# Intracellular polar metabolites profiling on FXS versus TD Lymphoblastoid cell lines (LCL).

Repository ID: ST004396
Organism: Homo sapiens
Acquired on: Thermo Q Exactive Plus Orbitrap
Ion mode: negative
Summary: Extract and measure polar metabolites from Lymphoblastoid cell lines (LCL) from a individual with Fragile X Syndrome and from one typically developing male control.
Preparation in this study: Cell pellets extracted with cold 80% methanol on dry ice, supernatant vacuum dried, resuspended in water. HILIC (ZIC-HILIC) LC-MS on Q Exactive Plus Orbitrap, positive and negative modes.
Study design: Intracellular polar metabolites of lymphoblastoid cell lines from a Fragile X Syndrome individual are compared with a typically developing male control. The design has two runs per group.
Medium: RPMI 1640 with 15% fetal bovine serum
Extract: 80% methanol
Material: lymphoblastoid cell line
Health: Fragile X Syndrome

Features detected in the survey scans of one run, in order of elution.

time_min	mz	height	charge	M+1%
2.30	226.181	1.4e5	1	11
2.30	185.118	8.9e4	-	-
2.30	173.117	8.2e4	-	-
2.30	229.108	7.8e4	-	-
2.30	99.924	6.9e4	-	-
2.30	258.171	6.2e4	-	-
2.30	221.104	6.1e4	-	-
2.31	420.178	3.8e4	-	-
2.33	415.140	1.2e5	1	28
2.33	285.207	1.1e5	1	19
2.33	159.102	7.2e4	-	-
2.33	209.081	6.1e4	-	-
2.33	142.099	5.6e4	-	-
2.33	120.995	3.9e4	-	-
2.35	188.038	3.0e5	-	-
2.35	182.049	1.0e5	-	-
2.35	163.075	8.5e4	-	-
2.35	172.105	5.6e4	-	-
2.35	243.124	5.5e4	-	-
2.35	357.156	4.7e4	-	-
2.37	333.092	2.9e5	1	18
2.37	207.012	2.5e5	-	-
2.37	373.151	2.2e5	1	20
2.37	185.027	1.9e5	-	-
2.37	143.034	4.8e4	-	-
2.37	206.163	4.3e4	-	-
2.37	113.096	4.0e4	-	-
2.40	166.014	1.5e5	-	-
2.40	215.092	1.4e5	-	-
2.40	187.133	1.1e5	-	-
2.40	213.077	9.8e4	-	-
2.40	151.075	6.5e4	-	-
2.40	231.087	6.4e4	-	-
2.40	167.070	6.3e4	-	-
2.40	431.229	6.0e4	-	-
2.40	78.958	5.8e4	-	-
2.40	193.086	5.1e4	-	-
2.40	125.060	5.0e4	-	-
2.40	243.087	4.9e4	-	-
2.40	361.118	3.9e4	-	-
2.40	257.103	3.9e4	-	-
2.40	130.050	3.7e4	-	-
2.40	259.119	3.7e4	-	-
2.40	301.121	3.1e5	1	16
2.40	315.181	1.3e5	1	20
2.40	556.234	1.1e5	-	-
2.40	583.269	8.4e4	-	-
2.40	271.192	8.2e4	-	-
2.40	227.092	8.1e4	-	-
2.42	149.060	3.5e5	-	-
2.42	185.081	3.4e5	-	-
2.42	157.086	3.3e5	-	-
2.42	415.067	3.2e5	1	26
2.42	187.097	2.5e5	-	-
2.42	197.048	1.9e5	-	-
2.42	199.097	1.4e5	-	-
2.42	319.116	1.3e5	1	13
2.42	273.128	1.1e5	-	-
2.42	214.144	1.1e5	-	-
2.42	178.026	1.1e5	-	-
2.42	289.120	1.0e5	-	-
2.42	145.086	1.0e5	-	-
2.42	183.102	9.8e4	-	-
2.42	237.077	9.4e4	-	-
2.42	602.266	9.0e4	-	-
2.42	360.130	8.6e4	-	-
2.42	182.045	7.8e4	-	-
2.42	197.081	7.1e4	-	-
2.42	229.072	6.7e4	-	-
2.42	357.192	6.3e4	-	-
2.42	299.186	5.8e4	-	-
2.42	267.051	5.8e4	-	-
2.42	181.086	5.4e4	-	-
2.42	153.055	4.9e4	-	-
2.42	303.218	4.9e4	-	-
2.42	289.129	4.8e4	-	-
2.42	193.073	4.6e4	-	-
2.42	381.117	4.3e4	-	-
2.43	603.263	3.2e5	1	41
2.43	236.092	3.0e5	1	18
2.43	313.129	1.9e5	1	17
2.43	262.579	1.7e5	2	35
2.43	323.107	1.1e5	-	-
2.43	257.176	1.0e5	-	-
2.43	359.208	5.9e4	-	-
2.43	232.024	5.5e4	-	-
2.43	245.103	5.4e4	-	-
2.43	619.257	3.8e4	-	-
2.45	261.134	6.7e4	-	-
2.45	524.208	6.0e4	1	33
2.45	100.998	5.5e4	-	-
2.45	164.034	5.3e4	-	-
2.45	189.041	4.8e4	-	-
2.45	311.114	4.5e4	-	-
2.45	317.091	3.9e4	-	-
2.45	283.119	2.3e5	1	15
2.47	112.984	3.4e5	-	-
2.47	155.070	1.4e5	-	-
2.47	104.024	9.8e4	-	-
2.47	199.061	8.2e4	-	-
